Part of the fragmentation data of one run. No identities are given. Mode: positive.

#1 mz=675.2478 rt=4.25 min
349.110	999
313.131	327
149.035	300
267.101	290
351.106	281
350.113	163
109.038	96
269.099	73
99.053	70
231.123	69
268.105	63
81.040	61
143.062	56
314.134	52
133.041	47
185.112	45
105.042	41
213.112	39
344.218	37
171.098	36
191.050	35
143.003	33
129.046	31
125.071	30
195.097	29
123.055	29
253.109	28
249.089	28

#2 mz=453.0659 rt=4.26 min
109.038	999
311.116	779
453.064	427
153.070	319
451.065	316
393.040	301
135.057	300
329.097	267
111.054	266
123.055	266
391.043	258
117.045	257
167.084	257
313.129	245
371.138	235
287.082	217
149.076	217
107.059	204
115.028	194
91.026	188
129.045	162
229.107	162
168.069	132
155.063	129
105.040	126
142.056	124
269.070	123
147.056	100

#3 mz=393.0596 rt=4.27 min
109.038	999
148.066	199
129.047	162
98.948	113
313.133	102
91.025	92
141.046	90
105.044	85
165.067	80
142.054	73
131.061	70
128.036	68
110.041	68
133.041	64
121.041	62
143.061	61
149.070	60
117.040	57
123.055	56
155.066	52
119.061	49
171.099	48
152.033	43
115.028	42
107.058	41
154.059	40
195.097	40
185.116	39

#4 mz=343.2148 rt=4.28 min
343.215	999
341.196	380
143.063	309
157.080	219
67.021	212
119.060	204
79.025	170
147.093	160
154.061	159
204.014	155
109.075	154
137.006	154
201.032	144
133.081	139
331.209	133
171.011	130
108.027	126
170.087	120
231.039	120
109.043	113
103.031	110
117.045	110
135.056	108

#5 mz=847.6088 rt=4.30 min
847.609	999
845.594	675
829.599	72
511.372	68
294.159	60
452.296	52
434.285	39
830.602	36
827.583	36
116.045	35
416.276	29
828.586	23
512.375	21
453.301	15
435.287	15
844.578	15

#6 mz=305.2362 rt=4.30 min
161.111	999
159.096	798
147.094	727
119.060	642
145.077	583
105.043	503
157.079	445
201.145	345
187.128	273
185.114	242
131.061	237
81.040	232
171.097	229
107.058	210
143.061	189
127.086	171
199.129	163
173.114	159
109.074	150
133.077	143
95.055	142
287.228	138
149.110	117
213.146	109
162.114	101
156.072	101
121.075	94
158.089	90

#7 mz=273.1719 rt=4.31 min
137.073	999
157.079	626
135.057	567
175.092	502
133.077	476
171.096	447
147.094	422
215.127	359
143.062	309
109.075	300
119.060	296
105.042	279
131.061	278
107.059	277
122.047	276
142.054	272
159.094	262
156.071	251
173.113	247
121.076	211
145.079	210
159.058	207
203.088	202
123.054	189
161.075	189
197.113	187
185.077	180
199.093	174

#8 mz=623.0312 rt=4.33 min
623.032	999
540.003	806
477.985	314
558.015	246
475.990	175
393.963	154
455.982	132
413.971	107
415.965	93
541.007	91
331.943	85
289.931	58
351.951	54
457.978	38

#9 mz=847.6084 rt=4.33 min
845.593	999
847.608	567
707.487	113
294.158	46
827.581	37
829.590	35
416.271	33
434.289	31
844.582	31
511.372	30
116.045	30
452.298	29
708.500	24
512.376	22

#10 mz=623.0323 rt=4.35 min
623.031	999
540.004	837
477.985	328
558.015	265
393.963	196
475.989	187
455.984	157
413.970	115
415.967	103
331.944	100
541.006	96
351.950	66
457.980	52
289.931	45
353.947	42
290.915	40
269.924	37

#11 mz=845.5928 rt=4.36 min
845.594	999
707.486	297
708.491	157
294.159	70
511.373	67
434.283	60
452.296	56
116.045	40
416.269	31
843.583	28
709.491	27
512.375	23
827.579	19
453.301	16
435.284	15
829.601	15
398.264	13
301.204	13
161.075	13
295.159	12
830.599	11
278.161	10
417.280	10
828.586	10
196.114	8
175.125	8
687.458	8
248.150	7

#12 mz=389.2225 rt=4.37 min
236.963	999
238.961	690
304.021	324
389.223	316
131.048	261
235.955	255
237.970	235
306.020	152
158.039	141
242.099	127
228.083	119
130.042	110
159.046	107
305.020	106
288.174	98
282.161	96
387.207	90
331.172	88
387.168	85
300.172	78
307.995	72
225.102	72
224.086	70
208.093	68
97.963	67
156.059	65
239.968	64
346.169	63

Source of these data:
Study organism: Rivulariaceae
Instrument: maXis
Run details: method: C18 reversed phase LC-MS/MS, maXis Q-TOF, ESI
Dataset: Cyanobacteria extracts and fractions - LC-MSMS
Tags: Rivulariaceae, Cyanobacteria
